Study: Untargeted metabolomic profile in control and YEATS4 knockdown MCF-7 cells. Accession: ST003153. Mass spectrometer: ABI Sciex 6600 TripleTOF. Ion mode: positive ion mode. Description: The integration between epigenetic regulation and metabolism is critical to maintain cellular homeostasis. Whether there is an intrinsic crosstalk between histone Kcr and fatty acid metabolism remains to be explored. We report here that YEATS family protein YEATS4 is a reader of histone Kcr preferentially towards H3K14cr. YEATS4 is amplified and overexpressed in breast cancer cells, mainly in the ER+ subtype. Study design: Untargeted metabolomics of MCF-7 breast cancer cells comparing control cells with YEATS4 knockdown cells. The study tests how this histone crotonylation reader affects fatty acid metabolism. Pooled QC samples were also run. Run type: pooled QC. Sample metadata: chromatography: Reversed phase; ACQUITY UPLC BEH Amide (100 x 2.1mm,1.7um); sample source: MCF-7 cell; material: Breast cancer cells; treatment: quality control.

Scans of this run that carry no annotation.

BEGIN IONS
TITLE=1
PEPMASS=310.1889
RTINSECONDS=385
78.019 999
84.047 574
76.023 405
164.023 316
118.016 291
130.055 226
213.131 215
70.067 190
144.033 178
146.015 124
60.991 119
181.053 103
116.076 99
247.063 87
77.026 76
162.033 59
180.075 52
189.053 44
235.059 44
58.996 41
86.049 41
98.065 41
END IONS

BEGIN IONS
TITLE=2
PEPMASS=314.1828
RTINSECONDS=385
217.128 999
70.067 992
84.047 437
164.019 437
78.022 291
130.055 291
144.035 291
146.011 291
168.081 291
181.049 291
193.991 291
213.127 291
237.117 291
240.121 291
251.131 291
44.953 146
60.993 146
78.875 146
83.874 146
85.049 146
98.063 146
116.079 146
END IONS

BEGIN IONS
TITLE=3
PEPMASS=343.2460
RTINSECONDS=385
84.083 999
70.068 567
215.146 567
127.089 454
129.108 227
147.117 227
169.138 227
246.125 227
40.961 113
90.002 113
91.041 113
111.092 113
115.092 113
116.070 113
119.867 113
128.070 113
142.053 113
150.107 113
155.051 113
156.066 113
158.098 113
175.119 113
END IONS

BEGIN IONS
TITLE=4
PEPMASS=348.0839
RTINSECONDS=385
136.066 999
40.961 142
98.990 65
85.080 44
97.033 44
116.073 44
129.106 44
130.052 44
147.114 44
165.004 44
215.146 44
218.015 44
69.038 22
71.057 22
73.986 22
84.046 22
100.053 22
119.043 22
120.071 22
138.104 22
148.118 22
156.073 22
END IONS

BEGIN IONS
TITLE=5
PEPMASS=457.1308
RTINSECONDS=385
439.110 999
243.098 604
359.155 604
414.120 604
117.061 363
136.061 363
156.081 363
213.125 363
421.102 363
430.868 363
341.134 242
396.100 242
397.090 242
443.888 242
42.002 121
44.955 121
48.999 121
70.070 121
98.986 121
110.060 121
116.071 121
119.877 121
END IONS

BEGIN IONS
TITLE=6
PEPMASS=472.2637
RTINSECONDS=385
472.267 999
129.101 488
226.130 488
244.140 488
375.212 488
211.127 366
439.119 366
457.183 244
68.022 122
70.071 122
105.132 122
112.091 122
130.053 122
147.111 122
155.068 122
156.085 122
160.887 122
181.197 122
183.088 122
184.108 122
195.091 122
197.140 122
END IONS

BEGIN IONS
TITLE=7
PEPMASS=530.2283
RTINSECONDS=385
411.165 999
410.183 500
472.267 500
44.050 250
74.988 250
140.925 250
195.093 250
195.914 250
226.121 250
230.044 250
233.096 250
258.080 250
308.101 250
338.989 250
357.840 250
362.692 250
368.027 250
373.181 250
374.037 250
375.040 250
384.015 250
393.149 250
END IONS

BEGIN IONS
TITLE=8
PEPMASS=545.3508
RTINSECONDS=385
545.343 999
530.225 195
527.349 146
171.118 98
199.122 98
256.142 98
259.127 98
327.142 98
330.085 98
347.243 98
348.155 98
374.045 98
381.236 98
501.327 98
50.955 49
173.100 49
185.092 49
198.078 49
200.115 49
231.055 49
243.103 49
244.173 49
END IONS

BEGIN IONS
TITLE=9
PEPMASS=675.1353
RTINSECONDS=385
368.038 999
675.140 998
545.350 250
657.109 188
374.042 125
386.053 125
631.282 125
99.115 63
143.883 63
161.111 63
206.933 63
213.112 63
225.988 63
229.113 63
256.007 63
330.102 63
331.079 63
346.066 63
347.233 63
352.060 63
384.682 63
394.965 63
END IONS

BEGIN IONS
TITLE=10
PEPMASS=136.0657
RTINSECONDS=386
119.040 999
136.069 297
92.029 157
94.042 145
67.030 116
91.060 58
109.049 58
55.017 29
65.016 29
74.027 29
76.032 29
77.018 29
82.033 29
104.867 29
133.163 29
40.943 25
41.979 25
43.954 25
45.025 25
46.936 25
50.018 25
50.990 25
END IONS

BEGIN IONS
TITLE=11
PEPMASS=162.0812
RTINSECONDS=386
98.064 999
85.032 610
55.020 545
60.081 523
103.041 375
70.066 346
56.049 329
102.095 314
43.019 293
57.035 127
58.067 84
119.036 84
44.051 63
59.075 63
73.030 63
41.041 42
71.055 42
99.046 42
116.077 42
45.059 21
61.031 21
62.925 21
END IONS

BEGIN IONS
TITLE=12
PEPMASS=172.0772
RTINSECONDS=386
100.042 999
82.033 807
56.051 504
70.066 378
81.047 378
85.029 378
44.050 252
45.046 252
54.034 252
60.082 252
83.086 252
93.047 252
98.063 252
103.044 252
110.023 252
124.095 252
125.091 252
126.093 252
42.020 126
55.019 126
57.031 126
59.055 126
END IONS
